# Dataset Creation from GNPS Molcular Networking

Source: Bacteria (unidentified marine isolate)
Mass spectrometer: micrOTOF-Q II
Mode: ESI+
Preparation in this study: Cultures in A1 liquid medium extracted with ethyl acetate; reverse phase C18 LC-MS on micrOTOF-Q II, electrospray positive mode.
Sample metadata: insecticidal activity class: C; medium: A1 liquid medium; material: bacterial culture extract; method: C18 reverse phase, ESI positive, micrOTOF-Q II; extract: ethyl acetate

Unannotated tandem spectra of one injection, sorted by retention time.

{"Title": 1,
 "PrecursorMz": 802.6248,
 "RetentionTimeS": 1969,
 "ions": [[117.0882, 13], [291.7326, 11], [308.2402, 8], [313.7432, 16], [316.2137, 7], [321.2550, 14], [328.7586, 9], [335.2393, 9], [335.7608, 8], [336.2704, 8], [350.7608, 10], [379.7654, 7], [618.4122, 7], [802.6194, 100]]}

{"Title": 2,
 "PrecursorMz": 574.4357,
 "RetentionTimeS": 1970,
 "ions": [[275.2464, 2], [277.2032, 2], [291.2006, 3], [309.2867, 3], [374.2921, 3], [414.7170, 2], [436.3154, 2], [448.3883, 2], [542.6113, 2], [554.3670, 2], [554.5498, 2], [570.5269, 2], [571.4728, 3], [574.4321, 100]]}

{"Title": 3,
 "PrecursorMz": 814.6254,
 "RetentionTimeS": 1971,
 "ions": [[95.0792, 3], [97.0967, 3], [133.0899, 3], [339.3316, 3], [340.3428, 2], [353.2163, 3], [383.3514, 2], [384.3487, 2], [547.3454, 3], [797.5913, 14], [798.6010, 29], [799.6044, 8], [800.5945, 2], [814.6256, 100]]}

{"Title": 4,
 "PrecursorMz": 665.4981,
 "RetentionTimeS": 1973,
 "ions": [[105.0661, 10], [115.0754, 16], [117.0928, 16], [272.2059, 12], [290.7437, 8], [291.2313, 12], [331.2172, 11], [347.2790, 13], [349.2592, 11], [350.2628, 8], [484.3507, 8], [505.3166, 9], [662.4844, 100], [663.4864, 59]]}

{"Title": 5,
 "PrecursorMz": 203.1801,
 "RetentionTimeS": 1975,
 "ions": [[93.0483, 29], [95.0806, 100], [96.0825, 27], [100.1087, 28], [104.9738, 11], [105.0654, 33], [109.1016, 44], [115.0593, 19], [119.0866, 37], [123.0882, 5], [142.1665, 27]]}

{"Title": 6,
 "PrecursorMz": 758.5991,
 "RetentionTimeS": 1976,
 "ions": [[269.2087, 3], [270.2202, 2], [277.7087, 2], [283.2568, 2], [285.2204, 2], [291.7285, 2], [301.2731, 3], [306.7406, 6], [309.2130, 3], [315.7982, 2], [335.7652, 5], [349.2437, 2], [495.3935, 2], [758.5933, 100]]}

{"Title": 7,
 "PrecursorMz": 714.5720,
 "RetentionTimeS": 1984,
 "ions": [[117.0872, 2], [265.1594, 2], [301.2798, 3], [306.7281, 2], [325.2184, 2], [343.7427, 2], [345.2931, 2], [365.7632, 1], [389.2434, 1], [409.2928, 1], [451.3570, 4], [491.3785, 3], [711.6595, 2], [714.5675, 100]]}

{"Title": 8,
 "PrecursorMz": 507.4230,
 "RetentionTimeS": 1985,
 "ions": [[93.0607, 64], [95.0780, 71], [105.0861, 54], [139.1125, 69], [162.1838, 49], [229.8970, 49], [274.2297, 97], [281.2292, 73], [291.2862, 66], [387.2457, 66], [423.3469, 53], [445.2946, 68], [487.4073, 56], [505.3203, 100]]}

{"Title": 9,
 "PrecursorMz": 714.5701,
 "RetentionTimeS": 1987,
 "ions": [[283.1679, 1], [301.2692, 5], [302.2747, 1], [323.2140, 1], [325.2221, 1], [345.3029, 1], [350.7634, 1], [407.3405, 1], [451.3611, 2], [491.3899, 2], [492.3900, 1], [711.5681, 1], [712.6959, 1], [714.5699, 100]]}

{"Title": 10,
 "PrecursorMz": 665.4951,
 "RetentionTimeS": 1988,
 "ions": [[117.0901, 100], [262.1996, 42], [270.2153, 37], [291.2229, 83], [298.7294, 43], [301.7171, 42], [320.7369, 48], [349.2596, 58], [367.2547, 76], [389.2587, 96], [407.2906, 90], [465.3395, 67], [505.3367, 56], [563.3606, 57]]}

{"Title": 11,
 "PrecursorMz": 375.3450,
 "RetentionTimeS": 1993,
 "ions": [[97.0899, 13], [107.0720, 14], [260.2028, 9], [276.2634, 7], [279.1551, 10], [287.2648, 14], [290.1920, 6], [297.2387, 100], [313.9972, 9], [334.2934, 13], [344.2484, 53], [347.1171, 6], [360.2928, 15], [373.2474, 15]]}

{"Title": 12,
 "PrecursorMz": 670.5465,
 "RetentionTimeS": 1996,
 "ions": [[117.0916, 2], [281.2089, 2], [283.2595, 2], [291.2071, 1], [301.2715, 16], [302.2699, 5], [389.2449, 2], [389.3297, 1], [407.3309, 4], [447.3036, 2], [448.2908, 2], [505.3182, 3], [619.4221, 2], [670.5425, 100]]}

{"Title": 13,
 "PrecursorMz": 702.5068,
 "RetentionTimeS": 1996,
 "ions": [[117.0758, 5], [277.7152, 7], [291.2224, 4], [299.7203, 4], [311.2895, 15], [312.3016, 15], [313.2997, 8], [321.8278, 4], [365.7613, 4], [683.5258, 14], [684.5110, 10], [699.5566, 6], [700.5557, 27], [702.5152, 100]]}

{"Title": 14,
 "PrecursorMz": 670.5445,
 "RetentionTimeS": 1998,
 "ions": [[279.1805, 2], [283.2749, 1], [301.2733, 14], [302.2703, 3], [345.3057, 1], [363.3239, 1], [389.2603, 1], [407.3352, 2], [408.3316, 1], [447.3418, 3], [448.3622, 1], [505.3476, 1], [563.3663, 1], [670.5423, 100]]}

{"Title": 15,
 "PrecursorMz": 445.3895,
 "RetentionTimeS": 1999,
 "ions": [[95.0776, 18], [273.1752, 19], [288.2735, 12], [309.2594, 24], [361.2592, 19], [380.0979, 8], [388.2985, 15], [399.4786, 12], [403.2414, 9], [425.1872, 17], [429.4090, 23], [431.3620, 52], [442.0129, 12], [443.3329, 100]]}

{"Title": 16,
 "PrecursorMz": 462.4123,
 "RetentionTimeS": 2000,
 "ions": [[91.0504, 22], [96.0643, 19], [97.0969, 21], [112.1062, 18], [122.1361, 21], [133.0813, 20], [339.3357, 28], [344.3053, 18], [417.2490, 24], [425.3569, 23], [430.2964, 27], [445.3909, 100], [446.3968, 19], [460.3606, 19]]}

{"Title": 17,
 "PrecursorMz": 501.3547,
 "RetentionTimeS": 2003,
 "ions": [[102.1274, 2], [294.9180, 2], [323.2859, 2], [407.3856, 3], [414.2936, 3], [460.2341, 2], [479.1160, 2], [482.3649, 2], [483.2951, 2], [484.0823, 1], [498.9681, 2], [499.3993, 4], [499.5243, 2], [501.3542, 100]]}

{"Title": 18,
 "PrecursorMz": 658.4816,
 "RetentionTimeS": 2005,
 "ions": [[107.0934, 5], [133.0798, 5], [145.0675, 7], [163.0710, 11], [291.2088, 6], [293.2190, 8], [311.2870, 16], [329.3062, 5], [445.2339, 6], [459.2936, 11], [523.4201, 6], [551.4636, 9], [656.5200, 16], [658.4894, 100]]}

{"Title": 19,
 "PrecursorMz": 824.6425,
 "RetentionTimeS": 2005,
 "ions": [[255.2392, 47], [256.2289, 22], [284.2740, 16], [284.7244, 19], [308.2367, 22], [309.2704, 50], [313.7278, 22], [342.1712, 24], [342.8180, 20], [345.7563, 20], [375.2506, 20], [389.2238, 19], [587.4334, 16], [824.6461, 100]]}

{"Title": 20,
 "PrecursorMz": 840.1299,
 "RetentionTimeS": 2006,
 "ions": [[117.0942, 30], [273.1929, 49], [302.2159, 36], [331.2094, 44], [389.2414, 57], [389.7697, 29], [447.2860, 33], [505.3348, 62], [563.3734, 48], [621.4100, 100], [679.4628, 41], [737.4893, 64], [738.5029, 34], [833.5809, 37]]}

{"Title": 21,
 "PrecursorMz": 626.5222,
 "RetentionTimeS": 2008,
 "ions": [[136.0421, 2], [283.2561, 3], [301.2759, 4], [302.2708, 2], [345.2918, 8], [363.3044, 3], [403.3298, 3], [404.1141, 2], [404.3381, 3], [415.2532, 3], [421.3296, 3], [458.2791, 2], [612.4863, 2], [626.5178, 100]]}

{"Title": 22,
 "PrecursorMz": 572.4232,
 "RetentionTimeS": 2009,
 "ions": [[118.0953, 6], [130.1508, 6], [177.1080, 7], [276.2354, 6], [291.2638, 6], [297.2317, 7], [329.2181, 7], [371.2285, 26], [425.3110, 6], [458.8635, 6], [529.4698, 7], [569.4730, 6], [570.3987, 13], [572.4211, 100]]}

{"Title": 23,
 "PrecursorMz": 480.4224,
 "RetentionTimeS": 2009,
 "ions": [[97.0975, 15], [111.1063, 11], [131.1021, 41], [285.2797, 48], [286.2812, 18], [311.2936, 43], [312.2960, 19], [315.2921, 100], [316.2966, 30], [329.3123, 11], [373.3321, 10], [463.4007, 20], [464.3902, 10], [480.4222, 78]]}

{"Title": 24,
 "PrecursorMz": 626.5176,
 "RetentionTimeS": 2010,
 "ions": [[257.2404, 1], [301.2718, 8], [302.2719, 2], [345.2869, 3], [346.2971, 2], [363.3092, 2], [392.1079, 1], [403.3449, 6], [404.3259, 2], [415.2594, 1], [421.3587, 2], [422.3550, 1], [610.5042, 1], [626.5198, 100]]}

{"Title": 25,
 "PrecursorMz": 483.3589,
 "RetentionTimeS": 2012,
 "ions": [[97.0918, 2], [112.1218, 2], [131.1008, 3], [258.2384, 2], [293.9248, 2], [315.2866, 4], [316.2944, 3], [334.3112, 3], [349.2513, 2], [379.6801, 2], [405.2196, 2], [480.4408, 4], [481.3533, 18], [483.3651, 100]]}

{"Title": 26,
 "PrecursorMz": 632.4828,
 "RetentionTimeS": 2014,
 "ions": [[99.0401, 1], [142.1498, 1], [308.2376, 2], [309.1882, 1], [324.2062, 1], [345.1964, 1], [463.2610, 2], [541.3631, 2], [549.0864, 2], [617.4232, 2], [629.5254, 4], [630.5036, 2], [630.8582, 2], [632.4760, 100]]}

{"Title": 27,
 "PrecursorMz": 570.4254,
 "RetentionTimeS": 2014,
 "ions": [[91.0480, 100], [99.0820, 26], [117.0858, 55], [163.0723, 50], [283.2409, 28], [327.1889, 47], [355.2018, 26], [357.1772, 84], [371.2256, 84], [545.3460, 34], [550.4708, 32], [551.4308, 51], [553.4039, 69], [568.4798, 54]]}

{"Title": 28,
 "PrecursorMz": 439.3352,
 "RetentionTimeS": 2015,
 "ions": [[107.9670, 2], [109.1265, 4], [265.1719, 3], [271.2174, 4], [283.0877, 4], [290.1778, 4], [303.0304, 3], [334.1512, 5], [353.1772, 4], [421.3752, 2], [424.3307, 3], [436.8557, 2], [437.3252, 11], [439.3338, 100]]}

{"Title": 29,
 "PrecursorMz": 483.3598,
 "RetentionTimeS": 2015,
 "ions": [[95.0784, 6], [131.0962, 5], [282.1908, 4], [283.1664, 9], [313.1949, 4], [314.3242, 4], [315.2939, 9], [316.2902, 5], [428.4096, 4], [448.4009, 3], [451.3922, 4], [481.3501, 27], [481.5606, 6], [483.3600, 100]]}

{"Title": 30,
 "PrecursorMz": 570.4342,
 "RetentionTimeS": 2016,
 "ions": [[91.0499, 79], [117.0704, 15], [163.0709, 34], [295.1485, 54], [313.3027, 15], [371.2234, 29], [372.2317, 24], [435.3697, 35], [436.3588, 16], [551.4353, 15], [553.4256, 33], [554.4185, 22], [568.4225, 12], [570.4329, 100]]}

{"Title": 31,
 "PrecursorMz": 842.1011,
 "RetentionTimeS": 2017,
 "ions": [[118.0871, 53], [302.2206, 100], [309.2057, 42], [360.2513, 54], [360.7520, 49], [389.2604, 56], [390.2440, 43], [447.3045, 49], [448.2982, 65], [505.3285, 40], [564.3770, 79], [680.4639, 70], [737.5018, 51], [795.7106, 40]]}

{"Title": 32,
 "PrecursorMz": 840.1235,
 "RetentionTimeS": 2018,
 "ions": [[273.1831, 64], [291.2242, 29], [302.2067, 40], [331.2229, 32], [389.2511, 85], [447.2996, 100], [505.3302, 72], [506.3302, 35], [563.3657, 63], [621.4175, 56], [679.4578, 88], [737.4924, 34], [738.5407, 34], [795.5386, 66]]}

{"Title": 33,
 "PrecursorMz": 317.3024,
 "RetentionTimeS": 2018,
 "ions": [[102.1191, 80], [121.9637, 71], [258.8551, 16], [258.9527, 39], [260.1180, 100], [263.7426, 32], [283.2161, 43]]}

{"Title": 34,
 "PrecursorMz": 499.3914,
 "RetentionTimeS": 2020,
 "ions": [[103.1225, 4], [289.2136, 3], [318.1096, 4], [329.0490, 3], [347.4182, 3], [359.2068, 3], [393.3229, 2], [455.4181, 3], [462.5536, 2], [468.4388, 3], [478.1278, 3], [496.9178, 2], [497.4857, 6], [499.3909, 100]]}

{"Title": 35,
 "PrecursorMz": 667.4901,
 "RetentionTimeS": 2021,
 "ions": [[115.0671, 40], [117.0868, 74], [272.2035, 78], [283.2483, 37], [310.2258, 38], [330.2687, 37], [389.2468, 86], [390.2544, 40], [447.2821, 42], [487.3307, 91], [505.3292, 100], [563.3875, 89], [621.4205, 63], [665.4608, 59]]}

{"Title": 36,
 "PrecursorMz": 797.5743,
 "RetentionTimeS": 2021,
 "ions": [[97.0569, 66], [251.1618, 64], [271.7043, 84], [273.1822, 67], [299.7124, 67], [308.2436, 88], [314.7435, 75], [317.2055, 100], [340.2401, 77], [346.2963, 75], [352.2541, 66], [352.7669, 67], [365.2934, 99], [737.4878, 79]]}

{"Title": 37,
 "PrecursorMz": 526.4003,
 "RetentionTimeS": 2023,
 "ions": [[91.0515, 100], [117.0931, 18], [163.0732, 38], [283.1711, 28], [285.2718, 47], [286.2736, 18], [313.3004, 23], [327.2029, 100], [328.1920, 30], [391.3473, 49], [509.4015, 23], [523.6025, 85], [524.6001, 53], [526.4028, 58]]}

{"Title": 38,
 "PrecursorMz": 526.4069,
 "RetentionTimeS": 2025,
 "ions": [[91.0494, 100], [117.0956, 16], [133.0912, 14], [163.0741, 81], [285.2728, 16], [313.1541, 13], [319.1744, 11], [327.1982, 48], [328.2101, 16], [391.3347, 38], [508.4096, 12], [523.5927, 50], [524.4509, 17], [526.4050, 35]]}

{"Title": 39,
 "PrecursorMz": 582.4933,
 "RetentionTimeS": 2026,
 "ions": [[98.1059, 3], [117.0831, 4], [133.0922, 3], [283.2599, 4], [301.2734, 44], [302.2693, 11], [302.3712, 3], [339.7239, 3], [359.3079, 18], [360.3251, 5], [371.2193, 3], [377.3224, 5], [580.6931, 4], [582.4910, 100]]}

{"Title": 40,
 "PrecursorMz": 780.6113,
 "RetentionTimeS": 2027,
 "ions": [[102.0558, 3], [117.0868, 4], [255.2305, 29], [256.2339, 7], [285.3268, 4], [291.1943, 4], [291.8574, 4], [295.1896, 4], [298.7670, 6], [306.7403, 4], [327.7746, 4], [429.2939, 4], [665.4751, 5], [780.6127, 100]]}

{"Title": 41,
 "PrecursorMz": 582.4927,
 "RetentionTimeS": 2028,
 "ions": [[97.0950, 2], [131.1077, 2], [133.0850, 2], [301.2710, 57], [302.2756, 13], [303.2771, 3], [319.2958, 4], [320.2742, 2], [359.3146, 11], [360.3227, 3], [371.2180, 2], [417.3623, 2], [565.4718, 2], [582.4937, 100]]}

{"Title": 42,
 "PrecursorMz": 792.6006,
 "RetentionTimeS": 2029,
 "ions": [[130.1586, 100], [131.1637, 18], [133.0869, 3], [277.7132, 3], [291.2083, 3], [430.2123, 4], [443.3611, 4], [464.2935, 3], [499.3406, 4], [563.4985, 3], [664.4796, 4], [792.5955, 14]]}

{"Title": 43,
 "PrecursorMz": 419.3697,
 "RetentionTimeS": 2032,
 "ions": [[122.0496, 47], [123.1316, 72], [125.0873, 100], [158.8251, 68], [278.2184, 49], [295.2453, 77], [317.2832, 68], [319.9233, 62], [321.2296, 66], [366.3110, 51], [367.2954, 70], [369.0514, 55], [376.3287, 64], [419.3752, 47]]}

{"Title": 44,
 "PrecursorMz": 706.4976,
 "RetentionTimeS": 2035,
 "ions": [[327.0760, 12], [383.1396, 26], [384.1412, 11], [439.1997, 61], [440.2080, 13], [495.2630, 41], [496.2637, 14], [497.2673, 4], [551.3198, 5], [607.3844, 15], [608.3887, 6], [663.4495, 100], [664.4565, 46], [665.4683, 6]]}

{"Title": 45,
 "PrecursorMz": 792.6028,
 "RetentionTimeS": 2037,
 "ions": [[130.1583, 100], [131.1594, 13], [440.2029, 4], [663.4407, 3], [664.4626, 4]]}

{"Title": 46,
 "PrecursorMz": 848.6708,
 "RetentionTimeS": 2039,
 "ions": [[115.0750, 80], [118.0874, 81], [280.1682, 89], [281.1637, 69], [289.0253, 53], [309.2152, 100], [383.2596, 86], [389.2569, 80], [396.0670, 55], [425.2926, 62], [445.2864, 52], [521.3199, 64], [797.5529, 56], [812.8472, 58]]}

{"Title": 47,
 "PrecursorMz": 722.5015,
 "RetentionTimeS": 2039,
 "ions": [[327.0795, 5], [383.1343, 27], [384.1461, 6], [439.2038, 41], [440.2106, 19], [495.2647, 41], [496.2602, 18], [607.3875, 21], [608.3919, 10], [663.4510, 100], [664.4561, 65], [665.4697, 10], [685.4379, 65], [686.4415, 6]]}

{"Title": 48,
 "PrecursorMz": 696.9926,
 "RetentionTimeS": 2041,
 "ions": [[117.0898, 41], [273.1854, 100], [291.2213, 46], [309.2798, 98], [329.1927, 41], [367.2726, 47], [465.3369, 45], [498.3518, 43], [505.3301, 80], [561.3596, 62], [663.4399, 68], [679.4801, 99], [683.5247, 52], [688.4781, 40]]}

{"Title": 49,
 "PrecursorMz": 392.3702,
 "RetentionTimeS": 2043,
 "ions": [[112.1118, 15], [117.0845, 21], [125.1287, 33], [131.1050, 45], [135.0293, 21], [285.2728, 100], [286.2869, 50], [343.3147, 80], [344.3229, 20], [344.4060, 13], [375.3521, 36], [376.3607, 19], [377.3563, 23], [390.2395, 12]]}

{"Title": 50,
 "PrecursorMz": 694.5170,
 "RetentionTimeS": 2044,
 "ions": [[117.0865, 52], [272.1809, 80], [291.2062, 100], [301.1965, 43], [309.2784, 63], [387.2272, 51], [389.2427, 55], [440.1964, 42], [445.2800, 43], [447.2931, 56], [463.3448, 60], [465.3407, 62], [621.4236, 47], [663.4597, 99]]}

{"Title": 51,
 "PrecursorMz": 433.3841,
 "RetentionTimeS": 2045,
 "ions": [[93.0714, 50], [158.0947, 29], [219.2029, 22], [271.2637, 38], [277.2220, 37], [283.2526, 100], [286.2088, 22], [323.7087, 15], [361.3011, 13], [363.2812, 29], [365.2885, 31], [367.2634, 20], [393.2718, 33], [431.2357, 36]]}

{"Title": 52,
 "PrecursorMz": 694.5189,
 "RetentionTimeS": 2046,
 "ions": [[115.0734, 87], [117.0895, 100], [291.2162, 68], [299.2231, 47], [309.2748, 63], [349.2492, 74], [371.2435, 60], [387.2238, 55], [425.3110, 56], [447.2946, 53], [465.3401, 72], [504.3339, 41], [607.3889, 38], [621.4062, 52]]}

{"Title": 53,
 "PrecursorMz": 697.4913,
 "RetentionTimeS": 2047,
 "ions": [[109.1000, 55], [117.0888, 80], [272.1906, 45], [273.1824, 59], [291.2231, 42], [301.2132, 44], [331.2211, 59], [349.2611, 47], [387.2462, 58], [429.2853, 68], [503.3253, 56], [505.3255, 46], [621.4091, 47], [683.5236, 100]]}

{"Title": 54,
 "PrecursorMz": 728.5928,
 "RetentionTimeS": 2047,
 "ions": [[685.4332, 100], [686.4374, 54], [687.4382, 13], [688.4333, 4], [726.4512, 7], [728.5842, 30]]}

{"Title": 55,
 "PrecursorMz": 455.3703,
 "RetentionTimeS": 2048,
 "ions": [[132.9584, 2], [137.9716, 1], [297.2870, 1], [308.0267, 1], [346.2495, 1], [353.1059, 1], [371.1640, 1], [384.3463, 1], [412.1003, 1], [424.9979, 2], [452.0540, 2], [453.1825, 1], [453.3575, 14], [455.3681, 100]]}

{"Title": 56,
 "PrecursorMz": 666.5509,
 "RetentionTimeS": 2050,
 "ions": [[145.1210, 26], [289.2354, 39], [327.0746, 53], [328.0817, 46], [383.1423, 62], [384.1477, 27], [439.2103, 33], [440.2041, 33], [495.2673, 29], [552.3353, 32], [607.3848, 41], [608.3827, 82], [663.4529, 76], [664.4557, 100]]}

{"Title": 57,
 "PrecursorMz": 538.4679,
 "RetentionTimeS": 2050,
 "ions": [[78.0369, 4], [131.1022, 5], [132.1085, 6], [147.0912, 5], [274.2750, 4], [282.2702, 4], [315.2856, 94], [316.2857, 17], [333.2946, 6], [373.3324, 15], [374.3317, 4], [391.3623, 4], [536.6161, 12], [538.4643, 100]]}

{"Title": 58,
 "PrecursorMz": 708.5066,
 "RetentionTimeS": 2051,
 "ions": [[327.0805, 8], [383.1403, 28], [439.1993, 36], [440.2030, 12], [495.2624, 37], [496.2608, 12], [607.3804, 22], [608.3890, 10], [663.4480, 100], [664.4578, 39], [665.4632, 19], [706.4709, 3]]}

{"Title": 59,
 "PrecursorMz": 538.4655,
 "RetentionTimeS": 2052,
 "ions": [[97.0995, 4], [131.1057, 6], [257.2496, 5], [275.2523, 4], [315.2860, 100], [316.2961, 19], [373.3286, 12], [374.3290, 7], [431.3622, 4], [536.5980, 8], [538.4609, 84]]}

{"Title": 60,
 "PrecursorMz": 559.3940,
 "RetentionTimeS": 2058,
 "ions": [[218.1092, 2], [274.1056, 3], [277.1922, 2], [316.1408, 2], [338.3318, 2], [361.1928, 2], [395.4584, 2], [467.3768, 3], [507.3178, 3], [539.3823, 2], [556.4311, 3], [556.6320, 2], [557.4174, 11], [559.3976, 100]]}

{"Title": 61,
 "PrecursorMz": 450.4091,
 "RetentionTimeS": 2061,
 "ions": [[105.0586, 30], [117.0852, 43], [119.0879, 27], [127.1419, 29], [130.0670, 30], [299.2898, 100], [315.3175, 25], [330.2322, 27], [331.1891, 28], [357.3333, 33], [371.1546, 36], [372.2185, 33], [433.3894, 57], [448.4007, 57]]}

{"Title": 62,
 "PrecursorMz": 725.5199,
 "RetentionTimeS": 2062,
 "ions": [[133.0865, 29], [301.2721, 33], [311.2833, 37], [336.2565, 28], [341.3375, 29], [355.7961, 24], [525.3870, 26], [663.4442, 23], [685.4343, 100], [686.4308, 33], [711.5566, 33], [716.9856, 34], [717.5045, 25], [719.9681, 26]]}

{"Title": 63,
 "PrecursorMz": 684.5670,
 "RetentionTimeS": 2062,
 "ions": [[282.2726, 5], [292.7314, 5], [299.7232, 6], [309.2222, 5], [331.2076, 7], [415.2366, 5], [418.7851, 6], [439.2040, 5], [441.1952, 5], [664.4529, 6], [666.6362, 21], [667.6513, 9], [668.6376, 6], [684.5645, 100]]}

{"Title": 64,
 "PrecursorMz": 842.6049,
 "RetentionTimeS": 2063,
 "ions": [[273.6989, 68], [302.2048, 61], [313.2073, 64], [360.2437, 78], [447.2860, 98], [448.2823, 65], [505.3348, 72], [506.3430, 58], [562.3575, 71], [563.3647, 100], [623.4064, 65], [679.4634, 65], [738.5043, 85], [795.5156, 70]]}

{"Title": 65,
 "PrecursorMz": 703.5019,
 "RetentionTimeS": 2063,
 "ions": [[133.0812, 38], [265.1655, 48], [297.3089, 47], [307.2445, 39], [341.3369, 75], [385.3652, 83], [386.3556, 47], [421.2371, 41], [439.1956, 83], [473.4090, 43], [495.2486, 43], [663.4418, 100], [695.5042, 56], [701.5434, 73]]}

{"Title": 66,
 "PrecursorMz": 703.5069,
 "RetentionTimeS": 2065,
 "ions": [[117.0862, 29], [133.0844, 51], [283.1745, 31], [309.1961, 49], [341.3490, 49], [342.3396, 28], [371.2423, 26], [385.3610, 43], [503.3180, 27], [607.4030, 26], [663.4456, 71], [694.9871, 27], [700.5611, 35], [701.5205, 100]]}

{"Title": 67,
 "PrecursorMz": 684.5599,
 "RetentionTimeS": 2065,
 "ions": [[117.0879, 4], [257.2403, 4], [282.2830, 4], [301.2772, 6], [302.2731, 4], [341.3424, 4], [363.3040, 3], [377.2114, 4], [403.3518, 4], [608.3992, 3], [666.6354, 7], [667.5421, 5], [682.5522, 5], [684.5623, 100]]}

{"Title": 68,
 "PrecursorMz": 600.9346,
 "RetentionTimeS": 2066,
 "ions": [[116.0514, 46], [117.0923, 52], [260.2324, 52], [270.1107, 48], [313.2495, 85], [325.7213, 55], [327.2004, 48], [371.2357, 71], [415.2636, 100], [505.3421, 54], [555.0910, 56], [563.3727, 52], [582.3572, 46], [585.4244, 55]]}

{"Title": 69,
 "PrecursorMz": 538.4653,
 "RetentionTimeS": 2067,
 "ions": [[257.2545, 4], [285.2756, 66], [286.2773, 14], [315.2907, 37], [316.2903, 10], [327.2050, 6], [329.3053, 19], [335.2099, 6], [373.3283, 11], [389.3309, 4], [391.3282, 4], [431.3666, 10], [536.6011, 10], [538.4677, 100]]}

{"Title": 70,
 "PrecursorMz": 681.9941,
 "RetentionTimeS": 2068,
 "ions": [[295.6841, 24], [301.2611, 47], [333.1903, 28], [341.3403, 46], [363.3105, 38], [439.1970, 48], [495.2674, 35], [563.3665, 25], [663.4400, 100], [664.4611, 38], [666.6237, 42], [667.5823, 26], [680.4758, 25], [681.9957, 31]]}

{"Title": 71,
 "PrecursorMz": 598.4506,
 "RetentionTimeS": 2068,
 "ions": [[97.0945, 92], [101.0501, 73], [109.1025, 81], [117.0964, 87], [125.0539, 94], [191.2401, 89], [233.1705, 71], [287.1927, 78], [407.3003, 100], [415.2431, 79], [415.3496, 94], [447.2718, 83], [583.4390, 100], [596.4925, 90]]}

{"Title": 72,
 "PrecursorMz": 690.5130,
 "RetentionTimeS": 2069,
 "ions": [[280.7102, 5], [295.1884, 5], [295.6983, 6], [324.2214, 5], [327.2173, 4], [349.2487, 8], [355.2696, 5], [367.2676, 5], [407.2835, 4], [581.4059, 5], [614.4429, 4], [672.4908, 6], [688.5031, 8], [690.5158, 100]]}

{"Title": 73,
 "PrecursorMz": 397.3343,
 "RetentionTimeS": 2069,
 "ions": [[101.0912, 79], [135.1098, 60], [271.1267, 81], [299.1510, 98], [300.9059, 56], [308.2435, 81], [309.1188, 91], [309.3798, 60], [343.2599, 100], [350.9405, 79], [364.3546, 77], [374.9267, 56], [380.2934, 51], [395.2808, 84]]}

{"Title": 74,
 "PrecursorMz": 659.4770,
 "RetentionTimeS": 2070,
 "ions": [[117.0891, 66], [133.0906, 69], [294.2145, 98], [385.3688, 68], [386.3804, 59], [415.2545, 63], [459.2773, 92], [529.3648, 63], [535.4504, 60], [587.4271, 55], [651.4646, 72], [652.4291, 75], [657.5106, 96], [659.4789, 100]]}

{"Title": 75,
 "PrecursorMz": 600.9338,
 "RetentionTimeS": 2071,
 "ions": [[111.0376, 51], [115.0689, 91], [117.0938, 76], [293.6942, 70], [301.2510, 60], [320.2792, 52], [415.2470, 100], [430.2848, 58], [505.3526, 52], [506.3338, 86], [525.3266, 60], [580.4520, 60], [583.5057, 61], [598.5377, 74]]}

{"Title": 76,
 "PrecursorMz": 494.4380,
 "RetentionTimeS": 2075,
 "ions": [[95.0856, 6], [107.0848, 6], [117.0962, 17], [130.0356, 20], [141.1744, 5], [285.2793, 24], [329.3026, 100], [330.3226, 22], [342.3028, 8], [387.3442, 35], [388.3464, 5], [389.3478, 8], [411.2419, 5], [494.4359, 47]]}

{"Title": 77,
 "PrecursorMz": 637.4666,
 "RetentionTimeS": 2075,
 "ions": [[130.1557, 46], [254.1431, 46], [283.1775, 41], [297.3127, 51], [298.1611, 47], [309.1847, 44], [341.3507, 61], [353.2409, 35], [377.2040, 38], [385.3676, 100], [441.2668, 34], [460.3047, 43], [535.4306, 41], [635.4110, 49]]}

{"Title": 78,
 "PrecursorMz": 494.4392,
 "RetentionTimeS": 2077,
 "ions": [[111.1181, 13], [117.0874, 6], [130.0370, 5], [131.1005, 11], [133.0822, 6], [285.2816, 25], [329.3022, 100], [330.2990, 17], [331.3147, 5], [347.3165, 11], [387.3410, 21], [388.3441, 4], [477.3988, 5], [494.4348, 42]]}

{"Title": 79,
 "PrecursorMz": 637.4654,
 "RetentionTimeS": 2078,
 "ions": [[112.1146, 63], [276.1524, 57], [284.2634, 56], [289.1645, 58], [295.6840, 71], [309.2130, 75], [341.3405, 74], [377.2211, 100], [377.7977, 57], [385.3674, 77], [411.3596, 81], [503.4180, 61], [623.5167, 97], [629.4382, 68]]}

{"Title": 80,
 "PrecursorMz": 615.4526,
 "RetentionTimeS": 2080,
 "ions": [[133.0749, 44], [265.1589, 70], [283.2578, 35], [298.7302, 32], [309.1888, 63], [341.3332, 44], [385.3590, 54], [413.3699, 32], [415.2444, 78], [421.2337, 43], [424.3071, 33], [613.3508, 37], [613.4403, 40], [615.4511, 100]]}

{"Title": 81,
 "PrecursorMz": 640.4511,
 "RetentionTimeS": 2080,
 "ions": [[133.0898, 55], [295.7007, 51], [301.2713, 85], [303.2799, 41], [336.7411, 43], [341.3359, 43], [358.2632, 35], [371.2147, 41], [377.2138, 52], [421.2473, 49], [441.2659, 35], [529.3672, 35], [624.5148, 100], [638.5157, 70]]}

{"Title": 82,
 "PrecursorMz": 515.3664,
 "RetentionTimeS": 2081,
 "ions": [[107.0813, 3], [133.0852, 2], [147.0923, 3], [247.8057, 2], [327.2074, 4], [328.2057, 3], [335.2809, 2], [400.2686, 2], [419.2545, 3], [431.1606, 2], [473.0965, 4], [475.1053, 2], [513.3993, 34], [515.3710, 100]]}

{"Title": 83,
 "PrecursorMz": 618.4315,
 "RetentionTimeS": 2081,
 "ions": [[134.0849, 74], [283.1743, 82], [287.1808, 81], [294.2122, 97], [314.2309, 80], [320.2540, 70], [327.2044, 82], [358.7589, 87], [385.3782, 94], [427.2964, 97], [447.3829, 75], [613.3455, 88], [615.4445, 95], [616.4506, 100]]}

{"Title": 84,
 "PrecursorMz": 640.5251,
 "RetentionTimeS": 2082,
 "ions": [[133.0791, 5], [283.1702, 7], [301.2722, 53], [302.2805, 10], [311.2973, 4], [349.1912, 5], [356.0716, 5], [358.3205, 4], [359.3159, 13], [369.3329, 5], [421.3432, 5], [623.5125, 9], [635.3696, 4], [640.5283, 100]]}

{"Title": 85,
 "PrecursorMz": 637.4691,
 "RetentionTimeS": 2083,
 "ions": [[279.1913, 28], [297.3148, 21], [301.2689, 100], [319.2787, 23], [333.7726, 20], [341.3363, 40], [359.3192, 66], [371.2262, 23], [547.3181, 33], [579.4816, 21], [620.5773, 27], [623.4957, 49], [635.4759, 20], [637.4710, 23]]}

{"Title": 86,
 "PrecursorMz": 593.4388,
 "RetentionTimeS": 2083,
 "ions": [[117.0965, 43], [133.0902, 97], [287.2018, 43], [297.3172, 46], [310.3231, 94], [327.2094, 100], [341.3284, 71], [353.2031, 65], [377.2036, 42], [419.2426, 81], [421.2706, 52], [547.3020, 50], [591.4011, 95], [591.5466, 52]]}

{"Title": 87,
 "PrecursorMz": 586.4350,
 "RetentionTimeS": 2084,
 "ions": [[306.1345, 23], [307.1192, 8], [308.2792, 12], [362.1841, 29], [371.2419, 9], [403.7473, 7], [418.2437, 7], [474.3179, 36], [530.3727, 71], [531.3763, 19], [583.4960, 40], [584.4808, 25], [584.6240, 11], [586.4352, 100]]}

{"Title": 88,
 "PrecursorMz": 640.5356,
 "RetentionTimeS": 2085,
 "ions": [[111.1201, 4], [276.1447, 2], [301.2698, 32], [302.2789, 11], [319.2719, 3], [341.3401, 3], [359.3113, 6], [361.2352, 2], [419.2200, 2], [505.7737, 3], [623.5007, 7], [624.5070, 3], [637.4500, 3], [640.5352, 100]]}

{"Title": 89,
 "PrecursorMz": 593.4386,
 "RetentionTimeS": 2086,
 "ions": [[133.0896, 77], [134.0874, 37], [267.1859, 51], [309.1960, 39], [309.3122, 83], [341.3451, 100], [342.3416, 51], [353.2131, 44], [377.2124, 48], [385.3551, 64], [491.3025, 39], [499.3455, 36], [569.3275, 53], [591.3970, 37]]}

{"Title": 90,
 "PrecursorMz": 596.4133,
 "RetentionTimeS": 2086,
 "ions": [[133.0853, 56], [283.1790, 51], [310.3148, 64], [311.3247, 43], [327.3163, 48], [328.2012, 46], [341.3469, 100], [377.2256, 70], [426.7171, 46], [447.3961, 68], [461.2584, 94], [465.2507, 60], [548.3373, 53], [594.5846, 54]]}

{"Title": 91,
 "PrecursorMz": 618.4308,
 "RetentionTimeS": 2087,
 "ions": [[117.0733, 28], [133.0781, 54], [284.1876, 38], [329.2068, 26], [331.2084, 29], [341.3469, 44], [353.2032, 41], [361.2094, 43], [416.2903, 54], [462.3437, 27], [483.7723, 30], [563.3678, 39], [616.5983, 36], [618.4303, 100]]}
